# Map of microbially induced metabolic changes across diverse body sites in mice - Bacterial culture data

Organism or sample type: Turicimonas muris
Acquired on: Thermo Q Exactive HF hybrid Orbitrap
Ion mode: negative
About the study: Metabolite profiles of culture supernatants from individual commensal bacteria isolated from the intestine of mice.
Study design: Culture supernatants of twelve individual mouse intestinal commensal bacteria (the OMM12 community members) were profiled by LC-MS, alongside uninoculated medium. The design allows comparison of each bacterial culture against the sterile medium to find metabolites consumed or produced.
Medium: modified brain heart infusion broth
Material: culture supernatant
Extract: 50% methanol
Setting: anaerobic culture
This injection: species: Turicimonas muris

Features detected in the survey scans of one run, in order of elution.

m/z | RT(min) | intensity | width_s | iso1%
188.056 | 4.14 | 5.3e4 | 9 | -
222.076 | 4.14 | 3.8e4 | 5 | -
136.985 | 4.14 | 2.2e4 | 7 | -
172.961 | 4.14 | 1.7e4 | 7 | -
227.016 | 4.14 | 1.4e4 | 7 | -
309.069 | 4.14 | 1.2e4 | 6 | -
116.920 | 4.15 | 9.1e4 | 31 | -
182.990 | 4.15 | 8.6e4 | 7 | -
226.829 | 4.15 | 7.8e4 | 9 | -
421.145 | 4.15 | 5.4e4 | 7 | 22
226.801 | 4.15 | 4.7e4 | 13 | -
311.097 | 4.15 | 4.1e4 | 16 | -
341.893 | 4.15 | 3.4e4 | 17 | -
198.022 | 4.15 | 3.3e4 | 6 | -
402.139 | 4.15 | 1.9e4 | 5 | -
228.798 | 4.15 | 1.7e4 | 22 | -
309.173 | 4.15 | 1.6e4 | 9 | -
257.982 | 4.15 | 1.1e4 | 22 | -
378.085 | 4.15 | 1.1e4 | 5 | -
132.900 | 4.16 | 5.1e4 | 14 | -
214.928 | 4.16 | 3.6e4 | 6 | -
137.891 | 4.16 | 3.6e4 | 14 | -
168.066 | 4.16 | 2.7e4 | 8 | -
200.880 | 4.16 | 1.5e4 | 10 | -
345.118 | 4.16 | 1.5e4 | 10 | -
319.998 | 4.16 | 1.5e4 | 16 | -
353.199 | 4.16 | 1.3e4 | 4 | -
169.833 | 4.16 | 1.3e4 | 19 | -
215.103 | 4.16 | 1.3e4 | 8 | -
129.936 | 4.16 | 1.2e4 | 25 | -
329.107 | 4.16 | 1.1e4 | 13 | -
244.967 | 4.17 | 7.1e4 | 33 | 14
213.087 | 4.17 | 4.1e4 | 6 | -
155.951 | 4.17 | 4.1e4 | 24 | -
170.045 | 4.17 | 3.8e4 | 27 | -
339.896 | 4.17 | 3.4e4 | 14 | -
305.917 | 4.17 | 3.1e4 | 14 | -
293.178 | 4.17 | 3.0e4 | 6 | -
197.092 | 4.17 | 2.8e4 | 4 | -
226.799 | 4.17 | 2.4e4 | 20 | -
212.055 | 4.17 | 1.9e4 | 9 | -
182.009 | 4.17 | 1.7e4 | 6 | -
98.949 | 4.17 | 1.5e4 | 14 | -
100.952 | 4.17 | 1.4e4 | 9 | -
328.923 | 4.17 | 1.3e4 | 7 | -
362.902 | 4.17 | 1.3e4 | 16 | -
199.977 | 4.17 | 1.2e4 | 18 | -
230.951 | 4.17 | 1.2e4 | 26 | -
84.951 | 4.18 | 1.0e5 | 7 | -
232.931 | 4.18 | 6.1e4 | 69 | 20
263.016 | 4.18 | 5.4e4 | 8 | -
303.919 | 4.18 | 4.9e4 | 16 | -
299.113 | 4.18 | 4.0e4 | 5 | -
241.972 | 4.18 | 3.4e4 | 34 | -
89.040 | 4.18 | 3.3e4 | 13 | -
301.068 | 4.18 | 1.8e4 | 8 | -
392.981 | 4.18 | 1.7e4 | 9 | -
482.114 | 4.18 | 1.6e4 | 6 | -
374.129 | 4.18 | 1.3e4 | 31 | -
282.082 | 4.18 | 1.3e4 | 14 | -
379.134 | 4.18 | 1.2e4 | 10 | -
439.218 | 4.18 | 1.2e4 | 11 | -
236.894 | 4.18 | 1.1e4 | 13 | -
368.118 | 4.18 | 1.1e4 | 6 | -
255.071 | 4.19 | 1.0e5 | 13 | 8
229.951 | 4.19 | 9.4e4 | 28 | -
265.147 | 4.19 | 8.8e4 | 5 | 13
118.924 | 4.19 | 8.3e4 | 30 | -
319.983 | 4.19 | 6.1e4 | 13 | 15
334.998 | 4.19 | 5.5e4 | 12 | 28
253.043 | 4.19 | 5.3e4 | 7 | -
424.030 | 4.19 | 4.9e4 | 10 | -
273.977 | 4.19 | 4.7e4 | 14 | -
412.171 | 4.19 | 3.2e4 | 7 | -
225.914 | 4.19 | 3.2e4 | 31 | -
279.980 | 4.19 | 2.5e4 | 12 | -
91.028 | 4.19 | 2.0e4 | 36 | -
265.013 | 4.19 | 1.7e4 | 8 | -
508.249 | 4.19 | 1.5e4 | 5 | -
392.175 | 4.19 | 1.4e4 | 8 | -
201.926 | 4.19 | 1.2e4 | 8 | -
256.936 | 4.19 | 1.1e4 | 45 | -
123.911 | 4.19 | 1.1e4 | 10 | -
191.049 | 4.20 | 1.0e5 | 4 | -
148.043 | 4.20 | 7.1e4 | 6 | -
238.038 | 4.20 | 6.9e4 | 10 | -
409.144 | 4.20 | 6.7e4 | 6 | 17
266.826 | 4.20 | 5.8e4 | 5 | -
182.873 | 4.20 | 5.3e4 | 10 | -
371.111 | 4.20 | 4.3e4 | 4 | -
314.113 | 4.20 | 3.6e4 | 6 | -
328.186 | 4.20 | 3.5e4 | 6 | 21
349.932 | 4.20 | 3.4e4 | 7 | -
326.926 | 4.20 | 3.0e4 | 11 | -
284.980 | 4.20 | 2.8e4 | 6 | -
141.066 | 4.20 | 2.8e4 | 8 | -
297.069 | 4.20 | 2.1e4 | 6 | -
57.967 | 4.20 | 1.8e4 | 7 | -
445.209 | 4.20 | 1.7e4 | 4 | -
385.908 | 4.20 | 1.7e4 | 10 | -
207.038 | 4.20 | 1.5e4 | 7 | -
181.881 | 4.20 | 1.4e4 | 10 | -
412.029 | 4.20 | 1.3e4 | 10 | -
388.186 | 4.21 | 6.1e4 | 8 | 22
186.903 | 4.21 | 5.3e4 | 11 | -
125.024 | 4.21 | 4.8e4 | 15 | -
352.095 | 4.21 | 2.8e4 | 8 | -
144.959 | 4.21 | 2.7e4 | 31 | -
277.972 | 4.21 | 1.8e4 | 17 | -
411.223 | 4.21 | 1.6e4 | 7 | -
189.040 | 4.21 | 1.3e4 | 5 | -
297.934 | 4.21 | 1.3e4 | 14 | -
292.054 | 4.21 | 1.2e4 | 6 | -
323.006 | 4.21 | 1.2e4 | 12 | -
343.890 | 4.21 | 1.1e4 | 16 | -
534.264 | 4.21 | 1.1e4 | 5 | -
293.048 | 4.22 | 5.2e4 | 8 | -
203.905 | 4.22 | 4.3e4 | 9 | -
95.013 | 4.22 | 3.9e4 | 12 | -
151.060 | 4.22 | 3.8e4 | 12 | -
238.020 | 4.22 | 2.9e4 | 5 | -
239.996 | 4.22 | 2.0e4 | 7 | -
97.029 | 4.22 | 1.9e4 | 14 | -
285.839 | 4.22 | 1.7e4 | 4 | -
167.836 | 4.22 | 1.5e4 | 20 | -
243.014 | 4.22 | 1.3e4 | 7 | -
159.915 | 4.22 | 1.3e4 | 10 | -
468.098 | 4.22 | 1.3e4 | 8 | -
201.876 | 4.22 | 1.1e4 | 11 | -
230.012 | 4.22 | 1.1e4 | 6 | -
313.868 | 4.24 | 5.8e4 | 8 | -
266.826 | 4.24 | 5.6e4 | 3 | -
162.048 | 4.24 | 5.1e4 | 16 | -
85.999 | 4.24 | 3.7e4 | 22 | -
179.099 | 4.24 | 3.7e4 | 4 | -
229.860 | 4.24 | 3.1e4 | 6 | -
206.854 | 4.24 | 2.8e4 | 9 | -
197.066 | 4.24 | 2.7e4 | 11 | -
251.851 | 4.24 | 2.3e4 | 10 | -
179.879 | 4.24 | 2.0e4 | 8 | -
72.017 | 4.24 | 1.8e4 | 10 | -
291.097 | 4.24 | 1.8e4 | 7 | -
262.833 | 4.24 | 1.6e4 | 8 | -
181.062 | 4.24 | 1.5e4 | 8 | -
292.859 | 4.24 | 1.5e4 | 10 | -
248.858 | 4.24 | 1.2e4 | 5 | -
107.035 | 4.24 | 1.2e4 | 15 | -
208.851 | 4.24 | 1.2e4 | 8 | -
97.968 | 4.24 | 1.2e4 | 10 | -
418.083 | 4.24 | 1.2e4 | 4 | -
85.029 | 4.25 | 9.0e4 | 12 | -
305.086 | 4.25 | 8.1e4 | 8 | -
376.163 | 4.25 | 7.1e4 | 9 | -
243.819 | 4.25 | 6.6e4 | 14 | -
290.862 | 4.25 | 5.3e4 | 10 | -
155.906 | 4.25 | 5.3e4 | 13 | -
274.857 | 4.25 | 5.2e4 | 7 | -
341.063 | 4.25 | 4.8e4 | 8 | 16
208.061 | 4.25 | 2.9e4 | 8 | -
259.901 | 4.25 | 2.6e4 | 8 | -
378.160 | 4.25 | 2.3e4 | 9 | -
343.081 | 4.25 | 2.2e4 | 8 | -
121.913 | 4.25 | 1.9e4 | 14 | -
183.847 | 4.25 | 1.6e4 | 16 | -
388.123 | 4.25 | 1.3e4 | 6 | -
247.042 | 4.25 | 1.3e4 | 16 | -
393.186 | 4.25 | 1.3e4 | 9 | -
324.840 | 4.25 | 1.3e4 | 8 | -
216.882 | 4.25 | 1.2e4 | 8 | -
114.934 | 4.26 | 4.2e4 | 79 | -
89.009 | 4.26 | 3.1e4 | 20 | -
390.102 | 4.26 | 2.9e4 | 8 | -
301.103 | 4.26 | 2.8e4 | 6 | -
287.087 | 4.26 | 2.4e4 | 10 | -
213.123 | 4.26 | 2.2e4 | 9 | -
301.833 | 4.26 | 1.7e4 | 9 | -
313.175 | 4.26 | 1.7e4 | 8 | -
399.169 | 4.26 | 1.5e4 | 6 | -
83.014 | 4.26 | 1.4e4 | 13 | -
395.118 | 4.26 | 1.4e4 | 8 | -
115.040 | 4.26 | 1.3e4 | 15 | -
260.113 | 4.26 | 1.2e4 | 6 | -
227.959 | 4.26 | 1.2e4 | 7 | -
126.952 | 4.27 | 9.9e4 | 6 | -
88.040 | 4.27 | 5.3e4 | 6 | -
131.046 | 4.27 | 3.6e4 | 6 | -
332.004 | 4.27 | 2.2e4 | 14 | -
180.972 | 4.27 | 1.5e4 | 18 | -
224.998 | 4.27 | 1.2e4 | 18 | -
117.928 | 4.28 | 9.8e4 | 116 | -
311.108 | 4.28 | 3.5e4 | 6 | -
520.249 | 4.28 | 2.1e4 | 10 | -
377.166 | 4.28 | 1.3e4 | 9 | -
207.050 | 4.28 | 1.2e4 | 10 | -
341.189 | 4.29 | 5.1e4 | 10 | -
308.097 | 4.29 | 3.4e4 | 16 | -
151.996 | 4.29 | 2.2e4 | 29 | -
183.029 | 4.29 | 2.0e4 | 5 | -
139.039 | 4.29 | 1.8e4 | 5 | -
172.985 | 4.29 | 1.4e4 | 29 | -
